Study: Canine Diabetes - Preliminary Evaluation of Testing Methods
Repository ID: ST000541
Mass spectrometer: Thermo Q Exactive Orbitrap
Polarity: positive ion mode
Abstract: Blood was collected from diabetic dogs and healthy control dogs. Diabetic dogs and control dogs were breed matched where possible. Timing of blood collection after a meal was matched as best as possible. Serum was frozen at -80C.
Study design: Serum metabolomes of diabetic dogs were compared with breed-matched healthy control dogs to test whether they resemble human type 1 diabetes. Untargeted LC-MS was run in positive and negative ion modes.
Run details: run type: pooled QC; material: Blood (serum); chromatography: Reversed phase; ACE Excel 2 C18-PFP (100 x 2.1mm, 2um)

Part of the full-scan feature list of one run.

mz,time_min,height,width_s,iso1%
622.760,0.67,2.7e5,1,-
620.761,0.67,2.5e5,1,-
664.743,0.67,2.3e5,1,-
344.865,0.67,1.7e6,2,-
360.839,0.67,1.4e6,2,-
402.823,0.67,1.4e6,2,-
155.079,0.67,9.6e5,4,-
468.814,0.67,7.6e5,2,-
470.811,0.67,7.2e5,2,-
486.785,0.67,6.2e5,2,-
484.788,0.67,5.5e5,2,-
528.769,0.67,4.9e5,2,-
526.771,0.67,4.3e5,1,-
554.773,0.67,4.0e5,2,-
596.756,0.67,3.9e5,1,-
278.875,0.67,3.8e5,2,-
552.775,0.67,3.6e5,2,-
612.730,0.67,3.1e5,2,-
586.726,0.67,3.0e5,2,-
530.766,0.67,2.9e5,1,-
594.757,0.67,2.8e5,1,-
346.862,0.67,2.7e5,2,-
680.718,0.67,2.6e5,1,-
610.732,0.67,2.5e5,2,-
472.808,0.67,2.5e5,1,-
654.713,0.67,2.3e5,1,-
712.671,0.67,2.3e5,1,-
150.932,0.67,1.8e6,2,-
400.826,0.67,1.5e6,2,-
332.839,0.67,1.5e6,2,-
334.836,0.67,1.4e6,2,-
416.800,0.67,1.2e6,2,-
392.794,0.67,1.1e6,2,-
476.756,0.67,7.7e5,2,-
460.781,0.67,7.1e5,2,-
458.784,0.67,6.0e5,2,-
171.053,0.67,5.7e5,1,-
336.833,0.67,4.8e5,2,-
193.035,0.67,4.8e5,1,-
544.743,0.67,4.6e5,2,-
404.820,0.67,4.2e5,2,-
518.740,0.67,3.9e5,1,-
602.701,0.67,3.8e5,1,-
169.094,0.67,3.7e5,5,-
462.779,0.67,3.3e5,1,-
500.762,0.67,2.9e5,2,-
670.689,0.67,2.5e5,1,-
516.742,0.67,2.5e5,2,-
546.741,0.67,2.5e5,2,-
576.696,0.67,2.4e5,2,-
348.813,0.68,1.5e6,2,-
408.768,0.68,1.3e6,2,-
418.797,0.68,1.2e6,2,-
210.888,0.68,1.0e6,2,-
390.797,0.68,8.6e5,2,-
324.808,0.68,8.1e5,2,-
268.846,0.68,7.8e5,2,-
322.810,0.68,6.5e5,2,-
166.906,0.68,5.9e5,2,-
474.759,0.68,5.6e5,2,-
466.727,0.68,5.5e5,2,-
342.778,0.68,5.5e5,2,-
450.752,0.68,5.3e5,2,-
394.791,0.68,5.0e5,1,-
382.764,0.68,5.0e5,2,-
534.714,0.68,4.8e5,2,-
400.737,0.68,4.4e5,2,-
326.804,0.68,4.3e5,2,-
478.754,0.68,4.0e5,2,-
468.724,0.68,3.9e5,2,-
464.730,0.68,3.5e5,2,-
448.754,0.68,3.3e5,2,-
532.717,0.68,3.1e5,2,-
384.762,0.68,3.1e5,2,-
452.749,0.68,3.1e5,2,-
536.712,0.68,2.9e5,2,-
618.676,0.68,2.9e5,1,-
592.672,0.68,2.8e5,2,-
456.698,0.68,2.7e5,2,-
526.683,0.68,2.4e5,2,-
520.737,0.68,2.3e5,1,-
494.727,0.68,2.3e5,2,-
292.852,0.68,1.9e6,2,-
350.810,0.68,1.7e6,2,-
164.909,0.68,1.5e6,2,-
226.862,0.68,1.3e6,2,-
340.781,0.68,1.0e6,2,-
298.797,0.68,9.8e5,2,-
284.820,0.68,9.5e5,2,-
406.771,0.68,9.2e5,2,-
338.784,0.68,8.0e5,2,-
424.742,0.68,7.5e5,1,-
410.766,0.68,7.0e5,2,-
398.740,0.68,6.3e5,2,-
100.917,0.68,5.9e5,2,-
376.813,0.68,5.7e5,2,-
422.745,0.68,5.0e5,1,-
356.755,0.68,4.5e5,2,-
420.794,0.68,4.5e5,2,-
492.730,0.68,4.1e5,2,-
294.849,0.68,3.9e5,2,-
396.743,0.68,3.7e5,2,-
482.701,0.68,3.6e5,1,-
426.740,0.68,3.5e5,2,-
362.836,0.68,3.4e5,2,-
502.759,0.68,3.3e5,2,-
490.733,0.68,3.3e5,2,-
440.721,0.68,3.0e5,2,-
524.686,0.68,2.9e5,1,-
380.766,0.68,2.8e5,2,-
358.753,0.68,2.6e5,2,-
484.699,0.68,2.6e5,1,-
412.717,0.68,2.5e5,2,-
552.686,0.68,2.4e5,1,-
508.709,0.68,2.4e5,2,-
458.695,0.68,2.3e5,2,-
594.670,0.68,2.3e5,2,-
116.891,0.69,1.3e6,2,-
306.828,0.69,1.0e6,2,-
296.800,0.69,9.3e5,2,-
364.787,0.69,8.7e5,2,-
374.816,0.69,8.3e5,2,-
366.784,0.69,8.0e5,2,-
308.825,0.69,8.0e5,2,-
434.771,0.69,7.3e5,2,-
254.814,0.69,6.6e5,1,-
432.774,0.69,6.0e5,2,-
316.857,0.69,5.7e5,2,-
180.883,0.69,4.7e5,2,-
442.803,0.69,4.3e5,2,-
300.794,0.69,4.1e5,1,-
354.758,0.69,3.9e5,2,-
368.781,0.69,3.9e5,2,-
444.800,0.69,3.3e5,2,-
542.746,0.69,3.2e5,2,-
560.717,0.69,3.0e5,2,-
550.689,0.69,2.9e5,2,-
318.854,0.69,2.6e5,2,-
436.769,0.69,2.5e5,2,-
416.711,0.69,2.5e5,2,-
231.988,0.69,8.1e5,1,12
79.990,0.69,6.5e5,4,-
242.836,0.69,6.4e5,2,-
256.811,0.69,5.3e5,1,-
284.001,0.69,5.0e5,1,-
268.027,0.69,4.7e5,1,-
336.015,0.69,4.0e5,1,-
351.989,0.69,3.6e5,1,-
98.000,0.69,3.3e5,4,-
252.865,0.69,2.5e5,2,-
218.042,0.69,2.3e5,1,-
120.003,0.69,1.5e6,1,-
135.977,0.69,6.7e5,1,-
287.070,0.69,5.1e5,1,-
159.149,0.69,4.8e5,2,-
414.713,0.69,4.0e5,2,-
183.110,0.69,3.2e5,1,-
255.977,0.69,3.1e5,2,-
214.056,0.69,2.4e5,1,-
134.019,0.70,1.8e6,1,-
170.854,0.70,1.5e6,2,-
149.993,0.70,8.2e5,1,-
165.987,0.70,7.0e5,2,-
201.933,0.70,6.1e5,1,-
192.998,0.70,4.6e5,2,-
274.791,0.70,1.7e6,1,-
288.768,0.70,1.7e6,1,-
258.817,0.70,1.6e6,1,-
330.752,0.70,1.5e6,1,-
156.877,0.70,1.5e6,2,-
76.039,0.70,1.2e6,1,-
388.711,0.70,1.2e6,1,-
314.779,0.70,1.2e6,1,-
172.851,0.70,1.2e6,2,-
128.032,0.70,1.1e6,1,-
286.771,0.70,1.1e6,1,-
390.708,0.70,1.0e6,1,-
332.749,0.70,9.8e5,1,-
200.859,0.70,9.5e5,1,-
404.685,0.70,8.7e5,1,-
290.765,0.70,8.6e5,1,-
312.781,0.70,7.9e5,1,-
216.833,0.70,7.7e5,2,-
328.755,0.70,7.5e5,1,-
448.666,0.70,7.2e5,1,-
446.669,0.70,7.1e5,1,-
316.775,0.70,7.1e5,1,-
346.726,0.70,7.1e5,1,-
142.900,0.70,6.9e5,2,-
406.682,0.70,6.8e5,1,-
230.810,0.70,5.9e5,2,-
374.734,0.70,5.7e5,1,-
133.097,0.70,5.7e5,1,-
228.812,0.70,5.3e5,2,-
348.723,0.70,4.8e5,1,-
506.625,0.70,4.7e5,1,-
464.641,0.70,4.6e5,1,-
276.788,0.70,4.5e5,1,-
304.742,0.70,4.0e5,1,-
450.664,0.70,4.0e5,1,-
344.729,0.70,4.0e5,1,-
158.874,0.70,3.5e5,2,-
260.814,0.70,3.2e5,1,-
302.745,0.70,3.1e5,1,-
408.679,0.70,3.0e5,1,-
174.849,0.70,2.7e5,2,-
306.739,0.70,2.6e5,1,-
257.998,0.70,2.5e5,1,-
292.762,0.70,2.4e5,1,-
232.807,0.70,2.2e5,2,-
171.016,0.70,1.2e6,1,-
227.944,0.70,6.8e5,1,-
177.024,0.70,6.4e5,2,-
116.070,0.70,6.1e5,1,-
157.074,0.70,6.0e5,1,-
243.918,0.70,5.0e5,1,-
285.902,0.70,4.6e5,1,-
287.899,0.70,3.6e5,1,-
301.876,0.70,3.5e5,1,-
112.087,0.70,3.0e5,1,-
343.860,0.70,2.7e5,1,-
158.021,0.70,2.6e5,1,-
112.037,0.70,2.3e5,2,-
185.959,0.70,1.7e6,2,-
227.113,0.70,1.4e6,2,-
318.969,0.70,1.2e6,1,-
248.998,0.70,9.2e5,1,-
320.966,0.70,8.9e5,1,-
205.117,0.70,7.3e5,2,-
187.119,0.70,7.2e5,1,-
205.154,0.70,6.6e5,1,-
376.927,0.70,4.8e5,1,-
184.073,0.70,4.4e5,1,-
378.924,0.70,4.3e5,1,-
306.957,0.70,3.8e5,1,-
221.988,0.70,3.4e5,1,-
250.995,0.70,3.1e5,1,-
224.113,0.70,2.9e5,3,-
237.961,0.70,2.7e5,1,-
322.931,0.70,2.7e5,1,-
229.940,0.70,2.6e5,1,-
336.940,0.70,2.4e5,1,-
303.873,0.70,2.3e5,1,-
308.953,0.70,2.3e5,1,-
163.978,0.71,8.0e5,2,-
180.003,0.71,7.5e5,1,-
264.972,0.71,6.4e5,1,-
334.942,0.71,3.9e5,1,-
276.984,0.71,3.0e5,1,-
225.034,0.71,2.8e5,1,-
266.969,0.71,2.7e5,1,-
408.007,0.71,2.6e5,1,-
221.041,0.71,2.5e5,2,-
350.048,0.71,3.9e5,1,-
316.054,0.71,3.5e5,1,-
338.036,0.71,3.4e5,1,-
168.006,0.71,3.2e5,2,-
91.058,0.71,8.9e5,3,-
101.071,0.71,6.3e5,3,4
215.069,0.71,5.3e5,1,-
337.108,0.71,2.5e5,1,-
359.090,0.71,2.3e5,1,-
148.073,0.72,9.1e5,2,-
298.051,0.72,3.0e5,2,-
270.117,0.72,1.8e6,2,10
134.045,0.72,1.1e6,2,-
167.021,0.72,8.4e5,2,-
84.044,0.72,7.9e5,3,-
129.091,0.72,4.1e5,9,17
109.028,0.72,3.1e5,2,-
74.060,0.72,1.3e6,3,3
325.112,0.72,1.3e6,2,13
315.127,0.72,8.0e5,2,-
206.124,0.72,6.9e5,1,-
144.065,0.72,5.5e5,3,-
96.068,0.72,2.9e5,2,-
143.107,0.72,2.8e5,8,-
232.140,0.72,2.5e5,2,-
85.028,0.73,1.8e6,2,4
97.028,0.73,1.2e6,2,6
171.089,0.73,8.9e5,2,-
180.086,0.73,8.9e5,5,-
152.037,0.73,8.8e5,2,6
177.123,0.73,7.1e5,2,-
115.075,0.73,5.7e5,12,-
154.047,0.73,5.3e5,2,-
183.086,0.73,5.2e5,2,-
98.984,0.73,3.1e5,2,-
174.019,0.73,1.3e6,2,-
163.060,0.73,7.4e5,2,-
189.993,0.73,4.5e5,2,-
173.128,0.73,2.7e5,3,-
270.966,0.73,2.6e5,2,-
159.113,0.73,2.6e5,2,-
115.039,0.73,2.4e5,4,-
391.101,0.73,7.8e5,1,11
407.074,0.74,2.8e5,1,-
223.092,0.74,1.2e6,2,8
87.044,0.74,6.3e5,9,-
241.102,0.74,1.2e6,2,8
468.140,0.74,9.2e5,1,17
105.055,0.74,4.7e5,3,-
446.159,0.74,4.4e5,1,15
123.065,0.74,3.0e5,3,-
484.115,0.74,3.0e5,1,-
154.134,0.75,7.0e5,1,8
122.069,0.75,1.3e6,2,-
83.022,0.75,7.9e5,2,-
220.105,0.75,7.8e5,2,11
210.968,0.75,6.8e5,2,-
191.962,0.75,2.7e5,3,-
150.112,0.76,1.2e6,1,6
204.009,0.76,1.1e6,2,5
236.079,0.76,2.8e5,2,8
102.066,0.76,2.7e5,3,-
102.091,0.76,2.6e5,6,-
191.139,0.76,8.3e5,1,10
178.107,0.76,6.0e5,2,-
205.024,0.76,2.8e5,2,-
214.058,0.76,1.7e6,2,5
192.024,0.76,3.5e5,2,18
175.071,0.76,3.0e5,1,-
186.016,0.76,2.3e5,3,-
122.027,0.77,7.5e5,3,-
292.149,0.77,5.0e5,1,19
308.217,0.77,4.6e5,1,-
306.213,0.77,3.7e5,1,-
315.163,0.77,3.3e5,1,-
210.017,0.77,3.1e5,2,-
305.113,0.77,2.3e5,1,-
164.128,0.77,4.4e5,1,-
149.026,0.77,3.7e5,2,-
220.066,0.77,3.6e5,2,-
309.129,0.77,2.5e5,3,17
79.018,0.78,3.2e5,1,-
113.071,0.78,2.8e5,2,-
93.055,0.78,1.2e6,2,-
172.956,0.78,7.4e5,2,-
149.940,0.78,5.9e5,2,-
119.034,0.78,5.7e5,2,-
131.930,0.78,5.1e5,2,-
273.120,0.78,4.7e5,1,-
117.055,0.78,4.6e5,7,-
75.044,0.78,4.5e5,2,-
182.950,0.78,3.4e5,1,-
115.036,0.78,1.1e6,2,-
265.022,0.78,2.8e5,6,-
106.050,0.78,2.4e5,3,-
177.007,0.79,1.3e6,2,5
100.029,0.79,3.6e5,3,-
88.076,0.79,3.5e5,23,-
112.028,0.79,2.5e5,1,-
205.081,0.79,7.2e5,3,8
134.027,0.79,5.2e5,2,-
139.531,0.79,4.1e5,2,-
95.523,0.79,4.0e5,1,-
192.979,0.79,3.5e5,2,-
100.050,0.79,2.6e5,1,-
160.964,0.79,2.6e5,3,-
134.081,0.79,1.5e6,3,7
181.032,0.79,8.8e5,2,-
144.992,0.79,4.5e5,4,-
203.138,0.79,3.5e5,2,-
104.528,0.79,3.0e5,1,-
119.083,0.80,9.4e5,2,-
113.032,0.80,1.1e6,2,-
116.046,0.80,7.2e5,2,-
70.013,0.80,3.6e5,2,-
128.521,0.80,2.9e5,1,-
73.040,0.80,2.5e5,2,-
114.055,0.80,4.8e5,7,-
148.038,0.80,4.6e5,2,-
254.971,0.80,3.0e5,3,-
222.097,0.81,5.0e5,2,-
310.112,0.81,3.7e5,3,-
161.092,0.81,3.4e5,2,-
151.028,0.81,3.0e5,3,-
141.036,0.81,2.8e5,2,-
309.060,0.81,2.5e5,1,-
152.047,0.81,9.3e5,2,-
105.104,0.81,6.8e5,2,-
147.036,0.81,4.1e5,2,-
237.107,0.81,3.6e5,2,-
203.031,0.81,3.2e5,2,-
192.046,0.81,2.4e5,2,-
225.107,0.81,2.2e5,2,-
121.068,0.81,5.8e5,2,-
263.071,0.81,3.5e5,2,-
241.129,0.81,2.3e5,2,-
274.068,0.82,8.3e5,2,28
413.096,0.82,8.1e5,2,18
204.086,0.82,7.3e5,3,8
204.562,0.82,6.0e5,2,-
229.070,0.82,5.5e5,2,-
162.076,0.82,5.0e5,3,-
213.567,0.82,4.2e5,2,-
214.065,0.82,3.4e5,2,-
127.075,0.82,3.3e5,13,-
103.039,0.82,3.2e5,4,-
189.073,0.82,2.9e5,2,-
